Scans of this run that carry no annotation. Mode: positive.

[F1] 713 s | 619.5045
619.505 100
540.018 44
477.999 24
393.982 11
455.999 11
558.027 10
476.002 9
616.461 7
617.520 7
541.030 6
331.963 5
415.984 5
337.177 4
457.994 4
413.987 4
617.469 4
395.970 3
125.993 3
351.970 3
289.946 2
478.985 2
496.012 2
290.937 2
352.953 2
339.170 2
311.955 2
494.016 2
269.942 2

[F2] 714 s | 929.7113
929.712 100
893.640 1
894.638 1
283.271 1

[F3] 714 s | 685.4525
685.452 100
683.549 6
682.548 3
683.441 1
681.535 1
667.805 1
682.819 1
682.466 1

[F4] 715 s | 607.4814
325.219 100
327.235 90
607.481 76
604.092 36
603.759 24
604.427 20
605.435 18
328.238 16
605.492 15
326.223 13
604.761 7
479.346 4
189.154 4

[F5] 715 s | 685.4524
685.452 100
683.542 1

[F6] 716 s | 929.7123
929.713 100
927.145 1
283.271 1

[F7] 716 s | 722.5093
685.452 100
686.455 29
551.341 18
607.406 15
495.280 14
663.469 12
608.410 6
664.473 6
552.346 6
719.510 5
439.212 4
496.285 4
720.514 2

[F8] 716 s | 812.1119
173.158 100
809.553 48
809.611 47
115.113 42
809.245 30
685.441 27
808.556 27
809.902 25
185.138 23
371.244 21
666.331 19
231.204 18
810.566 18
243.186 17

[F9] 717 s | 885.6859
885.686 100

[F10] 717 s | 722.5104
685.453 100
686.456 31
551.341 17
607.407 15
495.278 15
663.471 12
552.347 8
608.411 7
664.474 7
496.278 6
719.510 3
439.218 3
719.566 2

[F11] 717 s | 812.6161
809.634 100
173.155 84
115.114 78
809.554 75
810.635 71
809.231 67
812.617 60
482.321 43
811.075 38
748.347 33
309.287 33

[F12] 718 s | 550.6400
550.642 100
536.557 31
298.320 9
284.300 8
256.269 6
266.288 6
280.305 5
518.544 5
270.285 4
316.331 4
479.333 4
537.551 3
81.071 2
302.309 2
534.539 2
109.105 2

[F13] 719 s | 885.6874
885.687 100

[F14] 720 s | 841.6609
841.660 100

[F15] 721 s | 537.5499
282.287 100
283.290 25
299.313 22
281.304 18
300.318 3
537.551 3

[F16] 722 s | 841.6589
841.659 100

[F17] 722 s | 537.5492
282.287 100
283.290 23
299.314 21
281.303 18
300.317 4
537.547 4

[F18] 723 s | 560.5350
560.534 100
124.089 5
175.150 3
97.104 3

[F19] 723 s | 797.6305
797.631 100
795.551 2
794.559 2
795.605 1
795.034 1

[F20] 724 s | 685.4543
685.451 100
682.477 21
681.983 20
683.540 18
682.985 17
615.514 12
683.491 7
682.550 7
683.449 7
283.272 7

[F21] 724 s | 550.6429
550.643 100
536.554 35
284.300 14
270.287 11
298.319 10
287.199 10
537.558 6
479.336 5
280.308 5
256.265 4
266.288 4
316.327 4
518.544 3
547.492 3
109.104 3
252.275 2
547.360 2
313.229 2
312.304 2
135.123 2
254.285 2
299.327 2

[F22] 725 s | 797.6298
797.630 100

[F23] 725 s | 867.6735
867.672 100
866.058 5
865.562 4
865.621 2
866.129 1
865.088 1
256.241 1
309.278 1

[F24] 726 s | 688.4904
686.816 100
688.489 48
685.453 15
686.460 7
283.272 3
686.752 2

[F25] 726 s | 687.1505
687.150 100
685.451 16
283.272 3
616.510 2
615.508 1
186.128 1
631.542 1
555.455 1
684.478 1
683.986 1

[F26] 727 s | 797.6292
797.629 100

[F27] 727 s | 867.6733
867.673 100
866.059 4
865.552 3
310.291 1
797.643 1
805.584 1

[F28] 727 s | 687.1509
687.149 100
685.452 9
117.092 1
283.271 1
273.186 1
616.509 1
682.510 1
175.137 1
669.822 1
615.508 1
684.616 1

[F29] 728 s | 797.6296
797.629 100

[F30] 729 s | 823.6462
823.646 100
255.238 1

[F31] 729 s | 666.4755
666.475 100
663.446 10
664.448 4
283.268 3
663.529 3
664.539 3
495.272 1
311.302 1
284.278 1
496.283 1
117.093 1
573.363 1
323.120 1

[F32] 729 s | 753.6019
753.602 100
750.519 1
751.511 1

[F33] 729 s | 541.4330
287.203 100
541.431 85
288.204 17
299.201 13
282.287 12
283.288 10
181.086 2
299.315 2

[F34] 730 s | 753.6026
753.603 100

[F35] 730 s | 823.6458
823.646 100
821.586 1

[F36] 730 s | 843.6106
843.610 100
841.657 25
173.159 1

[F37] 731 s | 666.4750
666.476 100
663.447 8
664.449 4
283.268 3
663.526 2
664.533 2
495.282 1
311.303 1
538.350 1
551.337 1
607.534 1
284.272 1
480.344 1
607.406 1

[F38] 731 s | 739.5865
739.586 100
736.520 21
737.019 11
737.522 9
738.024 6
117.057 2
737.611 2
712.521 1
453.323 1
690.541 1
736.186 1

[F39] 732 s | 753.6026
753.603 100

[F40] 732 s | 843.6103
843.610 100
841.658 7
173.159 1

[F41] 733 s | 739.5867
739.588 100
736.518 24
737.020 17
737.518 12
738.025 6
736.593 3
737.613 2
736.186 2
735.856 2
737.834 1
686.819 1
479.332 1
706.158 1
736.258 1

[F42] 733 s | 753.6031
753.603 100

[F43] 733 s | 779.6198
779.619 100
641.534 1

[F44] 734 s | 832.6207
173.157 100
115.114 40
829.626 30
830.584 24
829.584 24
231.200 23
429.292 22
831.087 19
117.094 19
81.033 17
830.066 16
371.248 14
174.160 14
487.335 12
233.178 12
311.227 10
289.247 10
828.916 9
543.403 9
313.205 7
545.379 7
159.140 7
311.302 6
445.318 6
603.418 5
185.137 5
372.255 5
733.534 5

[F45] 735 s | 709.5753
709.575 100
706.498 5
706.161 3
706.835 3
707.168 1
641.526 1
707.479 1

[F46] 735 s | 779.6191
779.620 100
641.531 1

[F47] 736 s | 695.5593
695.558 100
692.490 36
692.995 26
693.493 13
693.992 6
693.590 2
311.303 1

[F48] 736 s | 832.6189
173.157 100
115.115 45
231.203 21
81.032 20
214.158 15
829.634 14
829.588 14
185.139 13
830.593 12
487.333 12
831.088 11
830.086 9
387.280 9
485.351 8
233.180 8
117.095 8
371.247 8
255.161 8
429.298 8
174.160 7
311.227 7
659.484 7
828.912 6
369.273 6
545.373 6
829.539 6
677.515 6
232.201 5

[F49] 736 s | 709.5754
709.576 100
706.496 3
706.832 2
706.163 1
707.166 1
707.499 1

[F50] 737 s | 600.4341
600.433 100
283.269 1
197.081 1

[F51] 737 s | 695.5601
695.558 100
692.491 35
692.995 27
693.494 17
693.998 5
693.564 2
117.092 2
692.209 1
693.188 1

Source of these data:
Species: Homo sapiens
Mass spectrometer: maXis
Study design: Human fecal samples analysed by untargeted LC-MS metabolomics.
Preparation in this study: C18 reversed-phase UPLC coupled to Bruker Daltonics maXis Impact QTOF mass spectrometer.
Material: feces
Method: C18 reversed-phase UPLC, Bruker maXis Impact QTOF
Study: ONR - Human- QTOF
